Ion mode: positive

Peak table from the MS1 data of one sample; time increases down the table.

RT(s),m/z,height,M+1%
428,428.340,4.9e3,-
428,337.103,4.4e3,-
428,577.519,4.2e3,-
428,441.296,4.2e3,-
428,297.240,4.1e3,-
428,465.239,3.0e3,-
428,475.280,8.1e3,26
428,423.770,4.0e3,-
428,273.646,3.6e3,-
428,367.319,3.3e3,-
428,383.277,3.1e3,-
428,294.671,5.2e3,45
428,166.105,3.3e3,-
428,311.259,6.9e3,24
428,237.219,5.1e3,-
428,438.295,2.9e3,-
429,311.254,6.6e3,26
429,184.110,5.1e3,26
429,329.267,5.1e3,-
429,709.491,4.1e3,-
429,371.766,3.7e3,-
429,284.910,2.7e3,-
429,351.248,2.7e3,-
429,572.367,7.8e3,32
429,605.550,7.0e3,-
429,184.113,6.0e3,22
429,412.777,4.1e3,31
429,752.528,3.5e3,-
429,744.594,3.4e3,-
429,549.247,2.6e3,-
429,551.387,1.2e4,19
430,437.191,4.3e3,-
430,472.364,4.2e3,-
430,706.523,4.2e3,-
430,762.589,3.9e3,-
430,383.205,3.4e3,-
430,471.336,3.0e3,-
430,369.351,2.8e3,-
430,478.328,9.5e3,-
430,606.561,2.8e3,-
431,669.418,4.4e3,-
431,502.332,2.7e3,-
431,91.010,2.7e3,-
431,507.270,2.7e3,-
432,218.151,2.8e3,-
432,357.137,4.1e3,-
432,354.280,3.8e3,-
432,472.356,3.4e3,-
432,384.308,2.6e3,-
432,341.179,1.0e4,20
432,388.390,6.0e3,30
432,285.221,4.2e3,-
432,506.491,2.8e3,-
432,163.097,2.8e3,-
433,534.303,7.2e3,37
433,752.524,4.8e3,-
433,604.428,2.6e3,-
433,735.415,1.1e4,37
433,889.527,8.8e3,41
433,484.250,8.6e3,-
433,448.318,8.5e3,-
433,567.277,5.9e3,-
433,572.262,4.8e3,-
433,969.590,4.3e3,58
433,477.312,3.7e3,57
433,802.519,3.4e3,45
433,244.651,3.2e3,-
433,798.539,3.1e3,-
433,337.269,3.1e3,-
433,589.251,2.8e3,-
433,915.539,2.7e3,57
433,485.302,1.7e4,52
433,522.250,1.5e4,29
433,445.268,1.4e4,19
433,312.324,9.1e3,26
433,392.292,6.8e3,24
433,867.538,6.3e3,43
433,300.289,5.7e3,-
433,820.525,5.6e3,-
433,261.643,5.6e3,-
433,502.261,5.4e3,-
433,811.600,4.9e3,-
433,463.260,4.8e3,-
433,488.538,4.2e3,-
433,865.525,3.6e3,69
433,779.538,3.2e3,-
433,751.395,2.9e3,-
433,632.432,2.7e3,48
433,794.593,2.7e3,-
433,643.421,2.6e3,67
434,312.328,1.0e4,23
434,282.140,4.1e3,-
434,766.568,3.4e3,-
434,423.283,3.0e3,-
434,768.581,2.7e3,-
434,478.385,1.2e4,26
434,550.282,8.4e3,39
434,456.622,8.2e3,-
434,604.204,3.4e3,38
434,909.543,2.9e3,-
